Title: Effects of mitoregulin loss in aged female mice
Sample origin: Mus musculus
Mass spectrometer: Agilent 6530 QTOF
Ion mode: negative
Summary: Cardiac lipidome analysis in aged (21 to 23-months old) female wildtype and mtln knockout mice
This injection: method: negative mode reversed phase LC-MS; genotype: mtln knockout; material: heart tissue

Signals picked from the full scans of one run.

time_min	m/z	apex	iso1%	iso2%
0.73	197.8	4.4e3	-	-
0.75	302.1	2.1e3	-	-
0.75	228.1	1.1e3	-	-
0.75	215.0	8.2e2	-	-
0.77	113.0	1.8e4	2	-
0.77	380.1	2.8e3	15	-
0.77	304.1	7.0e2	-	-
0.77	293.0	5.4e2	-	-
0.78	124.0	2.5e4	3	4
0.78	243.1	7.0e2	-	-
0.79	130.1	6.5e3	-	-
0.79	211.0	3.0e3	14	15
0.79	198.0	1.8e3	-	-
0.79	266.1	1.0e3	-	-
0.79	149.0	7.9e2	-	-
0.79	206.1	6.9e2	-	-
0.79	277.1	5.7e2	-	-
0.80	312.1	5.7e3	14	-
0.80	145.1	4.0e3	15	-
0.80	356.1	2.7e3	17	-
0.80	134.0	2.0e3	-	-
0.80	214.0	1.0e3	-	-
0.80	213.0	9.9e2	-	-
0.80	192.0	7.9e2	-	-
0.80	269.1	7.1e2	-	-
0.81	169.0	2.2e3	-	-
0.81	129.0	1.7e3	-	-
0.81	179.0	1.1e3	-	-
0.81	342.1	9.6e2	-	-
0.81	283.0	8.5e2	-	-
0.81	218.1	7.9e2	-	-
0.83	346.2	3.8e3	24	-
0.83	629.4	9.0e2	45	-
0.84	189.1	8.7e2	-	-
0.84	956.6	7.2e2	50	-
0.84	490.2	6.8e2	-	-
0.84	1095.7	5.9e2	63	-
0.87	131.1	8.4e2	-	-
0.88	343.1	1.3e3	26	-
0.90	219.1	6.5e2	-	-
0.91	163.0	3.7e3	-	-
0.91	325.1	2.5e3	23	13
0.91	214.1	6.6e2	-	-
1.03	203.1	9.8e3	14	6
1.05	162.0	7.5e2	-	-
1.10	516.1	7.2e2	-	-
1.12	388.2	1.7e3	25	-
1.12	295.1	6.2e2	-	-
1.12	173.1	5.9e2	-	-
1.13	297.1	6.7e3	22	8
1.13	339.1	2.8e3	23	14
1.13	379.1	1.5e3	-	-
1.15	242.2	1.7e4	14	3
1.15	270.2	1.4e3	27	-
1.15	835.4	6.2e2	46	-
1.16	469.4	1.1e3	-	-
1.16	261.1	8.2e2	-	-
1.17	351.1	1.2e3	-	-
1.17	302.1	6.4e2	-	-
1.18	309.2	1.8e3	29	-
1.19	513.2	7.8e2	-	-
1.19	353.1	7.0e2	-	-
1.20	449.2	8.0e3	25	-
1.22	459.2	4.4e4	23	5
1.22	293.2	4.4e3	19	-
1.22	280.2	6.4e2	-	-
1.22	360.2	5.7e2	-	-
1.23	365.1	3.0e3	25	-
1.25	265.1	5.4e3	13	10
1.25	475.2	1.6e3	33	-
1.25	431.2	8.1e2	-	-
1.26	451.2	2.7e3	26	17
1.26	513.2	5.7e2	-	-
1.28	297.2	3.6e3	20	-
1.29	367.1	5.7e2	-	-
1.37	377.3	7.2e2	-	-
1.38	333.1	6.9e2	-	-
1.42	349.2	6.6e2	-	-
1.42	467.3	6.4e2	-	-
1.42	239.2	5.9e2	-	-
1.47	293.1	6.6e3	19	-
1.49	311.2	7.0e3	20	7
1.51	315.3	6.4e2	-	-
1.56	549.3	1.2e3	28	-
1.60	277.1	5.6e2	-	-
1.64	501.1	1.4e3	38	18
1.65	498.4	1.3e3	31	-
1.67	126.9	1.0e4	-	-
1.68	481.4	2.3e3	31	-
1.68	471.3	8.3e2	-	-
1.69	563.3	9.6e3	27	5
1.70	577.1	6.5e2	-	-
1.70	629.0	6.1e2	-	-
1.73	303.2	1.5e3	-	-
1.74	325.2	2.7e3	-	-
1.77	613.3	8.5e2	-	-
1.79	271.2	8.2e2	-	-
1.82	612.3	2.2e3	-	-
1.83	524.3	1.5e3	37	-
1.89	588.3	1.2e3	-	-
1.97	564.3	4.8e3	31	6
2.00	552.3	8.2e2	35	-
2.15	339.2	1.3e3	-	-
2.15	279.2	1.0e3	-	-
2.15	468.3	6.2e2	-	-
2.29	316.7	9.0e2	-	-
2.33	648.3	6.1e2	-	-
2.34	585.3	8.8e3	33	9
2.38	621.3	9.0e2	-	-
2.39	540.3	3.5e4	22	4
2.42	452.3	1.3e3	-	-
2.44	347.2	1.5e4	25	10
2.45	301.2	1.6e3	26	-
2.47	337.1	5.6e2	-	-
2.54	255.2	1.0e3	-	-
2.54	299.3	8.0e2	-	-
2.54	444.3	7.1e2	-	-
2.57	485.3	1.1e4	30	5
2.57	573.4	9.2e3	28	-
2.57	572.4	5.6e2	-	-
2.59	566.3	2.1e3	34	-
2.60	575.4	5.6e2	-	-
2.71	470.3	7.7e2	43	-
2.73	144.1	8.6e2	-	-
2.76	281.2	1.2e3	-	-
2.82	473.3	7.4e3	31	5
2.89	554.3	6.7e2	-	-
2.99	565.1	6.8e2	-	-
3.08	461.3	9.5e2	-	-
3.10	126.9	4.6e3	-	-
3.37	301.2	8.6e2	-	-
3.42	489.3	6.7e2	-	-
3.48	451.2	9.0e2	-	-
3.49	568.4	6.4e4	23	4
3.49	1091.7	9.1e2	55	-
3.57	283.3	6.1e2	-	-
3.59	480.3	3.8e3	25	-
3.66	227.2	4.0e3	15	-
3.66	377.3	8.9e2	-	-
3.68	681.3	8.8e3	35	8
3.68	698.3	1.7e3	36	-
3.68	671.3	1.2e3	37	-
3.68	863.5	1.0e3	52	-
3.69	763.2	8.6e2	42	-
3.74	341.3	2.1e3	25	-
3.76	655.4	9.3e2	49	-
3.79	327.2	1.3e4	25	3
3.80	475.3	6.2e3	27	5
3.80	667.3	7.0e2	-	-
3.85	375.2	5.2e3	32	-
3.86	465.3	1.4e3	37	-
3.88	667.5	1.3e3	39	-
3.91	375.3	3.6e3	22	-
3.91	365.2	7.5e2	-	-
3.92	464.3	1.6e3	-	-
3.93	303.2	6.8e3	17	-
3.94	582.4	7.4e2	-	-
3.95	711.4	8.7e2	39	-
4.00	723.4	5.8e2	-	-
4.04	279.2	4.9e3	19	-
4.04	329.2	2.0e3	25	-
4.09	709.3	1.4e3	41	-
4.12	359.2	1.1e3	31	-
4.17	643.3	1.9e3	33	-
4.17	242.2	1.3e3	-	-
4.19	419.2	2.2e4	27	7
4.20	1091.5	5.4e2	-	-
4.25	669.3	1.3e3	32	-
4.31	387.2	5.9e2	-	-
4.36	449.2	8.4e2	-	-
4.37	481.2	6.7e2	-	-
4.38	419.2	1.0e4	28	-
4.38	739.4	4.0e3	29	-
4.39	477.3	1.1e3	31	-
4.40	465.3	1.6e4	27	10
4.40	657.5	1.3e3	40	-
4.40	113.0	1.2e3	-	-
4.40	384.3	9.5e2	31	-
4.40	242.2	6.0e2	-	-
4.41	255.2	3.9e4	14	2
4.41	447.3	1.2e3	-	-
4.41	301.2	1.1e3	-	-
4.41	505.3	7.1e2	43	-
4.43	377.3	4.9e3	23	10
4.43	311.2	1.7e3	-	-
4.43	511.5	1.3e3	34	-
4.43	540.3	1.3e3	39	-
4.43	339.2	9.4e2	38	-
4.43	587.5	6.4e2	-	-
4.44	126.9	1.9e4	-	-
4.44	325.2	1.6e3	26	-
4.44	459.2	8.6e2	33	-
4.44	124.0	8.1e2	-	-
4.44	297.1	6.8e2	-	-
4.45	613.5	2.5e3	44	-
4.45	331.3	1.2e3	-	-
4.45	669.4	6.3e2	50	-
4.49	674.5	6.8e2	-	-
4.50	739.4	2.6e3	39	-
4.51	1075.5	1.4e3	62	-
4.52	281.2	5.8e3	21	-
4.52	479.3	1.6e3	33	-
4.52	395.3	8.3e2	-	-
4.53	639.6	1.0e3	41	-
4.54	723.6	2.1e3	46	-
4.54	524.3	6.3e2	-	-
4.56	393.3	2.1e3	25	-
4.57	403.3	6.0e3	23	5
4.60	492.3	5.9e2	-	-
4.65	501.2	1.0e3	45	28
4.65	519.2	7.9e2	52	-
4.70	697.4	3.1e3	52	21
4.70	743.4	1.1e3	57	-
4.70	733.3	6.7e2	60	-
4.70	205.1	6.3e2	-	-
4.83	663.4	1.5e3	41	-
4.86	839.5	6.1e2	52	-
4.89	423.3	7.2e2	-	-
4.95	1059.5	2.5e3	65	18
5.05	412.3	1.3e4	24	4
5.05	888.5	6.9e2	-	-
5.07	479.2	3.9e3	36	-
5.07	887.5	7.7e2	-	-
5.07	585.3	5.6e2	59	-
5.08	443.2	3.6e5	34	13
5.08	489.3	4.7e3	37	15
5.08	481.2	1.8e3	37	-
5.09	982.7	3.4e3	80	-
5.15	1077.8	3.6e3	64	-
5.16	905.8	3.3e3	52	-
5.16	402.3	2.2e3	25	-
5.16	404.3	7.8e2	-	-
5.17	538.4	1.3e5	26	4
5.17	865.5	9.1e4	48	11
5.17	126.9	2.3e4	-	-
5.17	952.6	1.4e3	62	-
5.18	791.5	3.9e3	43	13
5.18	124.0	3.8e3	-	-
5.18	767.5	3.0e3	46	14
5.18	650.6	1.2e3	56	-
5.18	339.2	1.1e3	-	-
5.18	778.5	1.1e3	49	-
5.18	474.4	8.5e2	34	-
5.18	297.2	7.9e2	-	-
5.18	822.5	6.8e2	-	-
5.18	606.4	6.5e2	-	-
5.18	242.2	5.5e2	-	-
5.20	283.3	8.8e4	15	2
5.20	987.6	4.4e3	58	20
5.20	311.2	2.0e3	19	-
5.20	325.2	1.7e3	24	-
5.20	985.6	1.5e3	69	-
5.20	804.5	1.0e3	58	-
5.21	564.4	3.5e3	35	-
5.21	567.5	1.3e3	40	-
5.21	377.3	1.3e3	33	-
5.21	329.3	1.2e3	-	-
5.21	459.2	7.3e2	-	-
5.22	841.5	2.4e4	46	12
5.22	560.4	2.1e3	37	-
5.22	697.5	9.6e2	52	-
5.22	602.4	5.9e2	-	-
5.23	577.2	1.5e3	44	27
5.27	868.5	3.1e3	33	-
5.30	817.5	2.9e4	44	11
5.30	604.5	2.4e3	40	13
5.30	677.4	8.6e2	57	-
5.36	913.6	1.2e3	70	-
5.41	915.6	3.0e3	58	18
5.41	1043.5	1.3e3	55	-
5.41	951.6	6.1e2	57	-
5.42	580.3	6.1e2	-	-
5.47	793.5	1.2e3	58	-
5.48	691.4	4.2e3	38	-
5.50	843.5	6.1e2	52	-
5.52	517.3	1.7e4	42	20
5.55	769.5	5.8e3	44	13
5.58	1351.7	1.2e3	84	-
5.60	896.5	8.8e2	53	-
5.61	564.3	2.6e3	33	-
5.63	549.2	3.8e3	38	26
5.72	605.4	1.2e3	43	-
5.73	872.5	7.3e3	53	15
5.80	821.6	4.9e3	50	15
5.81	819.5	4.3e3	46	-
5.87	719.5	1.2e3	44	-
5.91	922.6	6.7e3	56	18
5.91	784.5	5.9e3	48	13
5.95	588.5	7.1e2	46	-
5.97	969.6	7.5e2	55	-
5.97	795.5	6.9e2	65	-
5.98	822.5	1.1e4	45	-
5.99	881.5	1.8e3	57	22
6.00	483.3	1.5e3	40	25
6.00	446.4	5.6e2	-	-
6.03	824.5	4.6e3	45	14
6.03	745.5	4.5e3	43	11
6.04	769.5	9.2e2	52	-
6.05	566.4	2.3e4	33	6
6.08	771.5	9.0e3	44	11
6.08	898.6	4.4e3	55	17
6.08	834.5	1.7e3	47	-
6.10	311.3	6.1e2	-	-
6.11	848.5	2.9e4	45	11
6.11	860.5	7.5e2	47	-
6.13	655.4	1.5e3	37	-
6.13	643.3	7.1e2	58	-
6.13	806.5	5.8e2	62	-
6.16	924.6	2.3e3	53	17
6.16	908.6	1.3e3	59	20
6.16	1335.7	6.4e2	84	-
6.17	734.5	1.7e3	49	-
6.17	798.5	9.7e2	46	-
6.18	857.5	3.4e3	51	17
6.22	793.5	2.7e3	47	20
6.24	874.6	3.2e5	51	12
6.24	768.5	1.9e3	59	21
6.24	790.5	9.1e2	44	-
6.25	942.5	7.0e2	57	-
6.27	760.5	2.5e4	39	10
6.27	883.5	2.7e3	53	18
6.27	810.5	2.3e3	52	-
6.27	821.5	5.6e2	70	-
6.29	833.5	1.3e3	-	-
6.30	774.5	1.5e3	51	-
6.31	733.5	2.6e3	42	-
6.32	301.2	1.8e3	28	-
6.32	347.2	1.2e3	-	-
6.33	839.4	6.1e3	59	26
6.35	719.5	5.6e2	-	-
6.36	902.4	7.2e2	62	-
6.37	836.5	1.5e4	44	11
6.37	808.5	8.5e2	53	-
6.37	1104.8	5.6e2	70	-
6.38	859.5	2.4e3	45	15
6.39	800.5	5.6e3	47	14
6.40	525.5	6.0e2	-	-
6.42	769.5	1.6e3	54	-
6.44	786.5	1.8e5	44	9
6.45	850.6	2.7e4	44	11
6.45	824.5	8.4e3	50	-
6.45	1574.0	1.7e3	93	-
6.45	900.6	1.7e3	56	18
6.45	834.6	1.4e3	56	-
6.45	1592.1	6.2e2	108	-
6.46	795.5	6.1e2	-	-
6.48	763.6	8.0e2	50	-
6.49	736.5	1.3e3	41	-
6.50	876.6	7.3e3	45	12
6.50	583.3	6.1e2	47	-
6.52	862.6	5.0e3	52	17
6.53	745.5	4.3e4	37	8
6.53	718.5	1.3e3	54	-
6.57	858.6	2.8e3	57	-
6.58	826.6	6.0e4	41	9
6.58	623.2	7.1e2	-	-
6.59	871.5	5.8e2	54	-
6.61	712.5	6.1e2	-	-
6.67	762.5	7.3e3	46	-
6.67	812.5	3.8e3	54	16
6.67	860.6	1.4e3	56	-
6.67	491.4	1.1e3	34	-
6.68	736.5	2.1e3	49	-
6.68	838.6	1.1e3	56	-
6.68	820.5	6.2e2	60	-
6.70	747.6	5.9e4	38	8
6.71	788.5	1.4e4	41	-
6.71	774.5	6.8e3	45	14
6.72	740.5	3.9e4	36	8
6.72	849.6	1.4e3	-	-
6.74	1553.1	3.0e3	101	-
6.76	1189.8	6.9e2	101	-
6.77	850.6	1.2e6	55	15
6.77	1656.1	8.1e4	106	-
6.77	924.6	6.0e2	-	-
6.78	915.6	1.0e3	72	-
6.82	750.5	2.8e3	40	-
6.82	783.6	1.7e3	31	-
6.82	1576.1	1.3e3	90	-
6.82	918.5	6.8e2	-	-
6.84	782.6	4.0e3	46	13
6.84	1682.1	3.0e3	111	-
6.85	954.7	1.9e3	63	26
6.85	1191.8	1.8e3	68	-
6.87	770.5	5.8e5	48	11
6.87	876.6	1.1e5	47	11
6.87	738.5	1.5e4	43	-
6.87	909.5	6.3e3	48	14
6.87	716.5	7.2e2	-	-
6.88	744.5	2.3e4	72	25
6.88	740.5	1.6e4	-	-
6.88	786.5	6.9e3	46	-
6.88	788.5	6.8e3	44	-
6.88	659.5	5.5e3	36	-
6.88	812.5	2.8e3	57	-
6.88	720.5	2.7e3	49	13
6.88	950.6	2.2e3	53	23
6.88	800.5	2.1e3	-	-
6.88	778.5	1.1e3	62	-
6.88	867.5	9.2e2	56	-
